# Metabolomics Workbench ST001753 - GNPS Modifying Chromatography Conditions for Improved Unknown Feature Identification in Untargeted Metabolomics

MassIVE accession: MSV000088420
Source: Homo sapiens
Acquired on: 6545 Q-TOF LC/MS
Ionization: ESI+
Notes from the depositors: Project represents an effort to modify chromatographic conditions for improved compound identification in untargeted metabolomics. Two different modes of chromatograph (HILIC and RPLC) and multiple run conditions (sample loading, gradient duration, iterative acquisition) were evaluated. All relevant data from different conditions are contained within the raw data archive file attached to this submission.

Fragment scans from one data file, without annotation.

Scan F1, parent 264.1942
strong (>30%): 144.086 157.876 179.145 201.864
medium (5-30%): 70.073 97.969 111.867 113.885 158.820 161.060 172.862 173.859 218.995 232.884 250.079
weak (<5%): 144.123 157.936 204.911

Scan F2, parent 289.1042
strong (>30%): 85.102 115.979 117.035 119.080 121.099 131.084 139.924 147.077 160.076 166.873 172.857 175.150 184.860 205.161 208.849 227.938 233.097 239.137 242.859 242.889 256.145
medium (5-30%): 113.058 123.013 187.147 228.875 243.176 253.190 271.059

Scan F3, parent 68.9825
strong (>30%): 42.035
medium (5-30%): 41.038
weak (<5%): 68.979

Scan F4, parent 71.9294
strong (>30%): 42.034 44.050 55.054 55.935 55.957 56.050 70.064 71.929
medium (5-30%): 57.055

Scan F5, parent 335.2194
strong (>30%): 79.054 83.086 109.101 121.064 135.080 165.127 191.140 335.218
medium (5-30%): 57.071 69.070 93.070 95.083 105.071 111.115 137.130 145.099 159.078 163.109 185.132 207.135 215.141 219.134 225.074 235.138 245.186 253.142 271.201 294.109

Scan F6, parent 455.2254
strong (>30%): 455.224
medium (5-30%): 211.094 267.119
weak (<5%): 67.046 88.038 102.055 130.059 130.086 149.093 177.113 180.975 181.104 234.145 235.148 245.131 265.998 271.128 289.988 300.142 303.120 323.048 327.060 353.046 355.267 363.193 423.026 428.201 438.294

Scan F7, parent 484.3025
strong (>30%): 104.107 184.072 484.302
medium (5-30%): 124.999 466.287
weak (<5%): 85.065 86.095 95.082 103.075 177.944 187.147 255.207 282.088 295.140 309.199 309.240 334.718 389.198 399.155 424.168 466.082 467.288

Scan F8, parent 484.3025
strong (>30%): 104.108 184.072 484.303
medium (5-30%): 466.291
weak (<5%): 60.082 81.032 86.095 105.112 109.101 201.122 255.209 258.110 298.182 309.202 313.949 332.181 393.146 442.690 449.246

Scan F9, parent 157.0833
strong (>30%): 52.948 96.936 142.077
medium (5-30%): 40.969 50.953 51.938 56.942 56.964 65.037 66.950 68.941 70.958 74.932 83.929 92.965 93.064 97.062 115.053 115.959 121.030 128.063 129.068 141.071 155.083
weak (<5%): 53.029 57.032 84.937

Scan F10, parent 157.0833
strong (>30%): 52.949 83.930 83.942 96.938
medium (5-30%): 57.934 72.063 72.937 77.036 82.038 83.086 92.967 94.940 95.048 115.052 128.061 129.069 141.067 142.075
weak (<5%): 72.983 83.047 100.930 112.899 132.875

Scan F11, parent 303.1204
strong (>30%): 303.117
medium (5-30%): 57.069 67.014 151.057 158.055 162.872 176.023 178.029 191.010 194.860 200.020 215.862 222.897 229.904 282.869
weak (<5%): 83.083 87.023 109.064 125.091 148.074 159.115 166.869 196.901 207.128 213.157 228.094 285.262 286.095

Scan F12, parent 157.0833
strong (>30%): 52.948 83.929 96.937 142.076
medium (5-30%): 41.038 49.946 50.953 55.934 56.964 67.003 67.932 69.069 72.938 74.937 86.059 91.056 94.942 96.960 115.947 129.067 130.064
weak (<5%): 52.970 59.049

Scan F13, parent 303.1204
strong (>30%): 150.020 159.029 191.009 303.117
medium (5-30%): 57.071 69.068 70.067 88.023 95.086 134.986 137.097 149.092 149.132 155.878 168.979 170.880 179.866 203.029 215.055 229.056 237.985 243.114 244.053 252.869 272.882 285.081 285.102 286.109

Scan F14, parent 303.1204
strong (>30%): 107.048 109.100 112.100 119.086 154.132 163.058 169.999 174.023 303.122
medium (5-30%): 95.083 100.966 127.040 132.992 159.117 172.022 175.023 195.993 201.043 212.825 214.168 215.128 215.867 235.825 240.881 250.187 256.852 285.118 285.221

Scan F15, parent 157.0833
strong (>30%): 51.940 52.949 83.929 96.938 115.957
medium (5-30%): 42.011 53.948 55.053 56.964 59.931 67.956 70.957 71.939 92.964 96.970 99.000 106.039 106.953 141.068
weak (<5%): 50.952 56.940 72.936 129.070

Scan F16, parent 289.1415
strong (>30%): 137.050 203.060 204.063
medium (5-30%): 43.054 57.936 93.976 97.100 97.938 117.061 135.045 138.049 154.101 157.008 162.874 166.871 174.049 186.859 202.053 221.153 229.983 238.037 242.866 243.206 250.997
weak (<5%): 97.967 168.090 225.146 271.099

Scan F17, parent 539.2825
strong (>30%): 363.249 539.281
medium (5-30%): 364.252
weak (<5%): 521.108

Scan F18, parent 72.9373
strong (>30%): 55.935 72.937
medium (5-30%): 45.034
weak (<5%): 44.996 45.054 58.056

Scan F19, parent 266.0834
strong (>30%): 110.989 122.989 179.051
medium (5-30%): 56.943 70.958 82.957 96.936 96.973 97.969 120.975 125.003 126.981 137.005 139.017 139.992 149.002 150.859 151.019 153.035 177.034 181.068 225.060
weak (<5%): 106.993 122.106 146.989 168.993 202.941 221.892

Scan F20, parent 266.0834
strong (>30%): 110.989 122.988 179.051
medium (5-30%): 70.957 79.053 82.957 96.973 97.969 120.973 125.005 126.985 134.987 137.003 137.077 146.987 149.119 151.019 152.016 153.036 164.997 166.009 168.992 193.100 225.055
weak (<5%): 163.993 177.035 178.003 181.100

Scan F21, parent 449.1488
strong (>30%): 337.022 393.085
medium (5-30%): 394.089
weak (<5%): 57.070 83.050 181.021

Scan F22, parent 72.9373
strong (>30%): 55.935 72.937
medium (5-30%): 45.034
weak (<5%): 41.039 44.051 44.997

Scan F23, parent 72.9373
strong (>30%): 55.935 72.937
medium (5-30%): 45.035
weak (<5%): 41.039 44.050 55.054

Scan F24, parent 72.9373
strong (>30%): 55.935 72.937
medium (5-30%): 45.034
weak (<5%): 55.963

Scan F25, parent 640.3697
strong (>30%): 640.368
medium (5-30%): 464.336
weak (<5%): 60.082 67.054 71.049 73.029 79.051 81.069 85.029 107.085 115.961 128.104 131.085 149.130 199.106 215.109 245.064 387.252 446.303 465.340 583.256 622.895

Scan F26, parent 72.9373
strong (>30%): 55.935 72.937
medium (5-30%): 45.034
weak (<5%): 41.039 44.997

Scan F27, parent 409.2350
strong (>30%): 409.235
medium (5-30%): 57.035 123.081 177.089 238.112 274.796 347.112 392.176
weak (<5%): 71.048 121.100 155.104 203.084 207.176 218.806 219.206 229.031 229.800 236.149 284.200 291.155 308.093 331.207 341.891 373.264 391.205 391.450 392.216 392.252

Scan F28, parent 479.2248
strong (>30%): 303.192
medium (5-30%): 199.021 217.031 285.179 304.194 479.221
weak (<5%): 182.008 286.183

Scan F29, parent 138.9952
strong (>30%): 110.999
medium (5-30%): 75.023 138.994

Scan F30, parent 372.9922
strong (>30%): 288.970
medium (5-30%): 137.045 138.994 286.957 329.002 341.040 372.989
weak (<5%): 79.054 95.086 119.050 119.085 161.131 268.992 289.971 326.988 355.259
